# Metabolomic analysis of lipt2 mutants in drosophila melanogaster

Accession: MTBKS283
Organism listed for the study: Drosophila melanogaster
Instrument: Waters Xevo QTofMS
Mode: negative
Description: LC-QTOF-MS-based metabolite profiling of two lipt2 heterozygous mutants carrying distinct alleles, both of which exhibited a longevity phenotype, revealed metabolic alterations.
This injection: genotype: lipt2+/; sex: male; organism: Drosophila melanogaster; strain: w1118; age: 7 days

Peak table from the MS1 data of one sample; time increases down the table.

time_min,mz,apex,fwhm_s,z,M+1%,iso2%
8.02,61.018,2.0e0,9,-,-,-
8.02,306.072,2.0e0,6,-,-,-
8.03,91.006,4.1e0,3,-,-,-
8.07,114.044,5.1e0,5,-,-,-
8.08,78.961,2.0e0,7,-,-,-
8.10,72.945,4.4e0,4,-,-,-
8.13,89.022,5.6e0,6,-,-,-
8.16,220.991,3.0e0,6,-,-,-
8.17,135.048,2.0e0,8,-,-,-
8.19,91.002,6.1e0,6,-,-,-
8.19,102.956,5.1e0,12,-,-,-
8.20,154.079,6.1e0,5,-,-,-
8.20,142.303,3.0e0,3,-,-,-
8.21,188.969,9.3e0,4,-,-,-
8.21,91.005,7.1e0,11,-,-,-
8.21,244.148,6.1e0,6,-,-,-
8.21,547.955,3.0e0,5,-,-,-
8.24,240.970,9.1e0,5,-,-,-
8.26,145.085,3.9e0,4,-,-,-
8.27,218.004,1.0e1,9,-,-,-
8.27,244.159,8.1e0,6,-,-,-
8.29,128.955,1.2e1,6,-,-,-
8.29,188.976,1.1e1,6,-,-,-
8.30,89.024,1.0e1,23,-,-,-
8.30,60.016,7.1e0,4,-,-,-
8.31,73.034,5.1e0,4,-,-,-
8.34,242.969,7.1e0,5,-,-,-
8.34,159.094,2.7e0,6,-,-,-
8.37,179.058,3.0e0,4,-,-,-
8.38,154.086,5.1e0,7,-,-,-
8.38,105.017,3.0e0,6,-,-,-
8.40,60.020,1.0e1,5,-,-,-
8.40,118.928,7.1e0,4,-,-,-
8.40,172.836,5.1e0,8,-,-,-
8.40,111.020,3.0e0,5,-,-,-
8.42,504.948,1.1e1,4,-,-,-
8.42,242.961,8.1e0,4,-,-,-
8.43,218.008,1.2e1,6,-,-,-
8.43,72.946,3.0e0,4,-,-,-
8.44,158.987,7.1e0,4,-,-,-
8.44,73.028,3.0e0,6,-,-,-
8.45,128.958,8.9e0,6,-,-,-
8.49,201.021,6.1e0,3,-,-,-
8.51,89.021,6.1e0,13,-,-,-
8.54,547.968,5.1e0,7,-,-,-
8.54,111.081,4.1e0,7,-,-,-
8.54,172.836,3.0e0,4,-,-,-
8.55,192.968,3.0e0,6,-,-,-
8.56,116.977,4.1e0,9,-,-,-
8.57,505.986,1.2e1,9,-,-,-
8.57,188.968,1.1e1,6,-,-,-
8.57,89.027,8.1e0,20,-,-,-
8.59,102.957,7.1e0,5,-,-,-
8.59,170.080,6.3e0,4,-,-,-
8.63,218.005,1.0e1,9,-,-,-
8.63,128.003,8.5e0,6,-,-,-
8.63,172.097,8.1e0,3,-,-,-
8.63,175.101,5.1e0,4,-,-,-
8.65,154.087,5.1e0,5,-,-,-
8.68,111.079,5.1e0,6,-,-,-
8.69,60.013,6.1e0,6,-,-,-
8.69,175.097,3.0e0,8,-,-,-
8.69,221.000,2.0e0,9,-,-,-
8.70,155.071,1.4e1,11,-,-,-
8.78,223.011,4.1e0,4,-,-,-
8.78,99.044,4.1e0,5,-,-,-
8.79,190.045,3.0e0,4,-,-,-
8.82,128.958,1.1e1,15,-,-,-
8.82,157.090,1.0e1,8,-,-,-
8.82,111.084,4.1e0,4,-,-,-
8.82,383.120,2.0e0,6,-,-,-
8.84,60.013,6.1e0,8,-,-,-
8.85,70.949,8.1e0,3,-,-,-
8.85,130.950,5.1e0,5,-,-,-
8.85,101.027,4.0e0,8,-,-,-
8.86,529.976,6.1e0,8,-,-,-
8.90,618.932,1.4e1,5,-,-,-
8.90,126.936,3.0e0,10,-,-,-
8.91,72.943,4.1e0,6,-,-,-
8.91,144.063,4.1e0,8,-,-,-
8.92,78.959,1.4e1,4,-,-,-
8.92,85.027,2.0e0,4,-,-,-
8.93,171.068,7.1e0,5,-,-,-
8.93,789.419,3.0e0,8,-,-,-
8.96,545.944,1.0e1,4,-,-,-
8.96,100.935,6.5e0,7,-,-,-
8.96,202.112,4.1e0,5,-,-,-
8.96,271.075,3.0e0,6,-,-,-
8.97,604.961,1.3e1,6,-,-,-
8.97,205.031,5.1e0,8,-,-,-
8.97,99.048,3.0e0,8,-,-,-
8.98,89.022,1.1e1,9,-,-,-
8.99,60.017,8.1e0,16,-,-,-
8.99,72.941,7.1e0,3,-,-,-
8.99,264.125,5.1e0,3,-,-,-
9.01,565.925,1.2e1,11,-,-,-
9.01,589.945,8.1e0,6,-,-,-
9.01,61.988,4.1e0,11,-,-,-
9.03,156.107,4.1e0,7,-,-,-
9.04,157.088,1.1e1,23,-,-,-
9.04,590.921,1.0e1,6,-,-,-
9.04,188.973,5.1e0,7,-,-,-
9.05,112.986,1.5e1,6,-,-,-
9.08,201.021,8.1e0,7,-,-,-
9.10,559.396,3.0e0,4,-,-,-
9.13,155.070,8.1e0,15,-,-,-
9.13,96.967,5.1e0,4,-,-,-
9.13,87.049,2.0e0,7,-,-,-
9.14,219.006,3.0e0,5,-,-,-
9.18,218.008,1.1e1,11,-,-,-
9.19,240.969,7.1e0,13,-,-,-
9.22,188.970,9.1e0,8,-,-,-
9.22,59.776,2.0e0,9,-,-,-
9.24,128.955,8.9e0,6,-,-,-
9.25,102.956,5.1e0,8,-,-,-
9.25,187.008,2.0e0,8,-,-,-
9.27,201.028,8.1e0,6,-,-,-
9.27,111.079,5.1e0,7,-,-,-
9.27,70.944,4.1e0,5,-,-,-
9.31,506.988,8.1e0,3,-,-,-
9.32,60.017,8.7e0,4,-,-,-
9.33,128.960,1.2e1,4,-,-,-
9.33,89.025,6.1e0,12,-,-,-
9.33,121.029,4.1e0,4,-,-,-
9.34,154.092,4.1e0,11,-,-,-
9.34,73.031,2.0e0,8,-,-,-
9.35,116.972,6.1e0,4,-,-,-
9.36,60.019,8.1e0,10,-,-,-
9.40,70.947,4.1e0,4,-,-,-
9.41,105.019,4.1e0,4,-,-,-
9.41,260.153,2.0e0,6,-,-,-
9.42,157.085,1.0e1,10,-,-,-
9.46,96.964,5.1e0,6,-,-,-
9.47,60.017,8.7e0,11,-,-,-
9.48,240.970,8.1e0,4,-,-,-
9.48,118.916,6.1e0,7,-,-,-
9.53,91.003,6.8e0,4,-,-,-
9.54,507.004,3.0e0,3,-,-,-
9.57,283.097,1.2e1,5,-,-,-
9.61,105.023,4.3e0,9,-,-,-
9.61,244.963,3.0e0,4,-,-,-
9.61,102.055,2.0e0,6,-,-,-
9.64,158.987,9.1e0,8,-,-,-
9.68,128.959,1.2e1,8,-,-,-
9.68,87.049,4.1e0,6,-,-,-
9.69,116.974,7.1e0,8,-,-,-
9.70,506.000,8.9e0,7,-,-,-
9.70,219.005,6.1e0,3,-,-,-
9.71,203.993,4.1e0,8,-,-,-
9.71,204.115,3.0e0,6,-,-,-
9.75,118.922,6.1e0,4,-,-,-
9.75,96.966,3.0e0,4,-,-,-
9.75,101.027,3.0e0,7,-,-,-
9.80,505.986,1.1e1,10,-,-,-
9.80,87.044,6.1e0,4,-,-,-
9.81,105.018,3.0e0,6,-,-,-
9.82,125.046,4.7e0,7,-,-,-
9.82,129.008,3.0e0,5,-,-,-
9.83,240.970,7.1e0,8,-,-,-
9.83,286.174,4.1e0,5,-,-,-
9.83,114.051,2.0e0,8,-,-,-
9.84,89.025,8.1e0,8,-,-,-
9.85,155.071,8.1e0,24,-,-,-
9.85,102.960,5.1e0,6,-,-,-
9.88,72.945,4.4e0,6,-,-,-
9.89,70.950,3.0e0,12,-,-,-
9.91,218.004,9.1e0,8,-,-,-
9.94,158.994,9.1e0,8,-,-,-
9.95,145.091,3.0e0,6,-,-,-
9.96,116.970,5.1e0,9,-,-,-
9.97,201.020,7.1e0,8,-,-,-
10.05,505.986,5.1e0,11,-,-,-
10.06,135.046,4.1e0,4,-,-,-
10.10,313.217,1.3e1,6,-,-,-
10.10,218.004,1.1e1,6,-,-,-
10.10,89.024,8.1e0,15,-,-,-
10.11,87.045,6.1e0,6,-,-,-
10.11,116.970,5.1e0,6,-,-,-
10.12,158.991,7.1e0,3,-,-,-
10.13,102.956,6.1e0,10,-,-,-
10.13,111.083,3.0e0,5,-,-,-
10.16,142.020,1.4e1,3,-,-,-
10.17,105.017,3.0e0,5,-,-,-
10.18,240.967,6.1e0,9,-,-,-
10.18,113.984,2.0e0,4,-,-,-
10.19,128.958,1.3e1,8,-,-,-
10.20,60.019,1.0e1,8,-,-,-
10.22,242.969,7.1e0,4,-,-,-
10.23,91.003,5.1e0,6,-,-,-
10.25,188.971,1.3e1,5,-,-,-
10.26,115.075,9.1e0,8,-,-,-
10.26,157.083,6.1e0,8,-,-,-
10.26,87.044,4.1e0,5,-,-,-
10.27,218.013,1.3e1,4,-,-,-
10.27,505.980,4.1e0,10,-,-,-
10.30,115.078,1.1e1,8,-,-,-
10.32,125.044,7.1e0,5,-,-,-
10.32,59.786,2.0e0,6,-,-,-
10.33,201.027,7.1e0,9,-,-,-
10.33,129.975,3.0e0,5,-,-,-
10.36,118.923,3.6e0,6,-,-,-
10.36,103.044,3.0e0,6,-,-,-
10.37,188.974,1.3e1,6,-,-,-
10.37,155.073,1.0e1,4,-,-,-
10.37,128.004,5.1e0,4,-,-,-
10.39,60.017,1.2e1,19,-,-,-
10.39,299.007,1.0e1,6,-,-,-
10.39,89.023,1.0e1,9,-,-,-
10.41,218.007,1.4e1,6,-,-,-
10.41,90.997,4.1e0,7,-,-,-
10.43,118.965,3.0e0,5,-,-,-
10.51,203.994,4.1e0,9,-,-,-
10.52,120.037,3.0e0,8,-,-,-
10.53,118.922,4.1e0,3,-,-,-
10.54,101.022,8.1e0,8,-,-,-
10.55,61.016,4.1e0,4,-,-,-
10.55,105.016,2.0e0,6,-,-,-
10.57,128.951,1.0e1,4,-,-,-
10.60,201.025,1.1e1,6,-,-,-
10.62,87.045,7.1e0,9,-,-,-
10.62,99.043,3.0e0,6,-,-,-
10.62,59.834,2.0e0,6,-,-,-
10.64,169.055,3.0e0,4,-,-,-
10.65,220.998,4.1e0,4,-,-,-
10.68,116.973,6.5e0,7,-,-,-
10.69,135.040,3.0e0,10,-,-,-
10.69,99.047,2.0e0,4,-,-,-
10.74,536.577,5.1e0,6,-,-,-
10.75,143.987,3.0e0,8,-,-,-
10.76,554.044,5.1e0,6,-,-,-
10.79,179.058,3.0e0,4,-,-,-
10.79,125.038,3.0e0,6,-,-,-
10.81,128.001,6.1e0,6,-,-,-
10.81,61.018,3.0e0,6,-,-,-
10.81,175.092,3.0e0,4,-,-,-
10.85,141.230,3.0e0,7,-,-,-
10.86,228.162,4.1e0,5,-,-,-
10.88,143.019,8.8e0,9,-,-,-
10.89,60.019,9.1e0,17,-,-,-
10.89,172.110,3.0e0,9,-,-,-
10.90,218.006,1.1e1,4,-,-,-
10.90,223.023,7.1e0,11,-,-,-
10.93,130.944,4.1e0,6,-,-,-
10.94,89.027,7.9e0,7,-,-,-
10.94,105.020,6.1e0,8,-,-,-
10.95,306.983,3.0e0,6,-,-,-
10.99,116.971,4.1e0,5,-,-,-
11.01,218.007,5.1e0,4,-,-,-
11.03,157.087,7.1e0,6,-,-,-
11.03,128.009,4.1e0,6,-,-,-
11.08,179.049,4.1e0,4,-,-,-
11.08,99.047,2.0e0,6,-,-,-
11.09,188.973,1.4e1,7,-,-,-
11.09,128.958,1.1e1,6,-,-,-
11.09,89.027,5.1e0,5,-,-,-
11.09,120.032,4.1e0,6,-,-,-
11.10,242.970,4.1e0,5,-,-,-
11.13,128.001,7.1e0,5,-,-,-
11.13,96.968,6.1e0,5,-,-,-
11.14,60.016,7.1e0,6,-,-,-
11.15,89.023,9.1e0,27,-,-,-
11.16,244.163,4.8e0,9,-,-,-
11.16,201.022,4.1e0,8,-,-,-
11.17,102.958,9.1e0,11,-,-,-
11.17,209.008,6.1e0,7,-,-,-
11.18,299.002,5.1e0,4,-,-,-
11.20,155.068,7.1e0,9,-,-,-
11.20,116.974,5.1e0,7,-,-,-
11.21,128.006,7.1e0,2,-,-,-
11.21,154.087,6.1e0,8,-,-,-
11.21,194.981,2.0e0,4,-,-,-
11.22,101.022,6.1e0,5,-,-,-
11.22,96.965,5.1e0,6,-,-,-
11.23,105.016,4.1e0,13,-,-,-
11.24,121.028,4.1e0,10,-,-,-
11.32,174.965,3.0e0,4,-,-,-
11.38,70.948,2.0e0,4,-,-,-
11.39,128.005,7.1e0,10,-,-,-
11.39,105.020,4.1e0,8,-,-,-
11.43,143.985,4.2e0,7,-,-,-
11.44,143.023,6.0e0,4,-,-,-
11.45,270.969,3.0e0,7,-,-,-
11.46,61.022,7.1e0,7,-,-,-
11.46,125.040,5.1e0,6,-,-,-
11.48,60.020,1.1e1,11,-,-,-
11.49,102.958,7.1e0,12,-,-,-
11.49,209.008,6.0e0,4,-,-,-
11.51,61.016,4.1e0,4,-,-,-
11.55,168.991,9.1e0,8,-,-,-
11.58,116.974,6.1e0,13,-,-,-
11.60,70.946,3.0e0,8,-,-,-
11.60,290.998,2.0e0,4,-,-,-
11.62,299.007,4.1e0,8,-,-,-
11.63,128.006,7.1e0,4,-,-,-
11.63,101.020,2.0e0,5,-,-,-
11.64,89.023,1.1e1,7,-,-,-
11.65,156.075,5.1e0,6,-,-,-
11.67,155.078,7.9e0,12,-,-,-
11.69,60.017,1.3e1,27,-,-,-
11.69,218.003,5.1e0,12,-,-,-
11.69,100.931,4.8e0,4,-,-,-
11.70,128.956,9.9e0,8,-,-,-
11.71,87.048,5.1e0,10,-,-,-
11.74,191.096,2.0e0,7,-,-,-
11.76,223.020,9.1e0,8,-,-,-
11.77,116.973,4.1e0,10,-,-,-
11.78,102.957,7.1e0,10,-,-,-
11.78,72.942,3.0e0,14,-,-,-
11.78,103.036,3.0e0,8,-,-,-
11.79,174.999,2.0e0,6,-,-,-
11.80,128.961,1.1e1,5,-,-,-
11.81,238.996,5.1e0,8,-,-,-
11.81,144.976,4.1e0,7,-,-,-
11.84,89.025,1.4e1,8,-,-,-
11.85,201.027,4.1e0,8,-,-,-
11.87,100.934,5.1e0,6,-,-,-
11.87,275.171,5.1e0,5,-,-,-
11.90,155.070,8.1e0,6,-,-,-
11.90,61.018,5.1e0,6,-,-,-
11.91,73.029,4.1e0,6,-,-,-
11.93,105.019,6.1e0,8,-,-,-
11.94,60.015,9.7e0,3,-,-,-
11.94,103.038,4.1e0,8,-,-,-
11.95,91.004,6.1e0,4,-,-,-
11.97,128.962,1.1e1,5,-,-,-
11.98,60.019,8.0e0,6,-,-,-
11.99,274.170,1.2e1,4,-,-,-
12.02,61.015,3.0e0,6,-,-,-
12.04,60.016,9.1e0,6,-,-,-
12.04,226.146,4.1e0,6,-,-,-
12.04,143.984,3.8e0,3,-,-,-
12.04,397.293,3.0e0,6,-,-,-
12.05,87.044,9.1e0,2,-,-,-
12.05,120.037,4.1e0,4,-,-,-
12.06,128.958,1.2e1,4,-,-,-
12.06,168.989,8.1e0,5,-,-,-
12.06,141.598,2.0e0,5,-,-,-
12.08,102.955,8.1e0,6,-,-,-
12.09,105.021,9.1e0,6,-,-,-
12.14,91.004,8.1e0,7,-,-,-
12.15,104.951,4.1e0,6,-,-,-
12.15,70.947,3.0e0,5,-,-,-
12.16,100.933,6.1e0,6,-,-,-
12.16,115.077,2.0e0,6,-,-,-
12.18,913.518,7.1e0,6,-,-,-
12.18,222.110,3.2e0,5,-,-,-
12.19,244.159,9.1e0,6,-,-,-
12.19,99.008,4.1e0,6,-,-,-
12.19,153.054,4.1e0,7,-,-,-
12.20,202.986,1.3e1,8,-,-,-
12.20,179.052,3.0e0,6,-,-,-
12.21,129.004,4.1e0,6,-,-,-
12.25,60.017,7.1e0,6,-,-,-
12.25,61.017,4.1e0,6,-,-,-
12.27,223.018,9.4e0,9,-,-,-
12.28,393.113,1.3e1,6,-,-,-
12.28,182.984,6.1e0,5,-,-,-
12.29,130.949,9.1e0,7,-,-,-
12.29,129.012,4.1e0,5,-,-,-
12.30,102.961,8.1e0,6,-,-,-
12.30,113.982,3.0e0,8,-,-,-
12.32,188.970,6.1e0,6,-,-,-
12.32,170.078,5.1e0,5,-,-,-
12.32,142.392,2.0e0,6,-,-,-
12.33,155.068,1.0e1,13,-,-,-
12.33,209.171,3.0e0,8,-,-,-
12.35,157.087,1.2e1,6,-,-,-
12.35,212.982,4.5e0,6,-,-,-
12.36,105.020,6.1e0,6,-,-,-
12.36,207.152,3.9e0,5,-,-,-
12.36,121.032,2.0e0,8,-,-,-
12.37,202.990,1.2e1,5,-,-,-
12.39,221.083,4.1e0,7,-,-,-
12.39,209.171,3.0e0,8,-,-,-
12.40,111.077,3.0e0,4,-,-,-
12.41,103.043,3.0e0,7,-,-,-
12.42,290.165,2.0e0,6,-,-,-
12.44,61.017,3.0e0,6,-,-,-
12.44,201.027,2.0e0,6,-,-,-
12.44,322.182,2.0e0,5,-,-,-
12.46,371.133,8.1e0,5,-,-,-
12.47,60.014,8.3e0,6,-,-,-
12.47,130.950,7.2e0,6,-,-,-
12.47,401.167,4.1e0,4,-,-,-
12.47,72.943,3.0e0,6,-,-,-
12.47,61.990,2.0e0,7,-,-,-
12.48,182.986,1.0e1,6,-,-,-
12.49,130.944,6.1e0,6,-,-,-
12.49,91.002,5.1e0,3,-,-,-
12.49,262.982,3.0e0,6,-,-,-
12.50,70.947,3.0e0,20,-,-,-
12.51,155.074,7.1e0,5,-,-,-
12.54,242.141,9.1e0,4,-,-,-
12.54,168.987,4.1e0,8,-,-,-
12.54,148.061,3.0e0,15,-,-,-
12.56,91.003,5.1e0,4,-,-,-
12.57,157.997,7.7e0,5,-,-,-
12.57,143.985,2.0e0,4,-,-,-
12.58,113.989,5.1e0,6,-,-,-
12.58,100.936,4.1e0,5,-,-,-
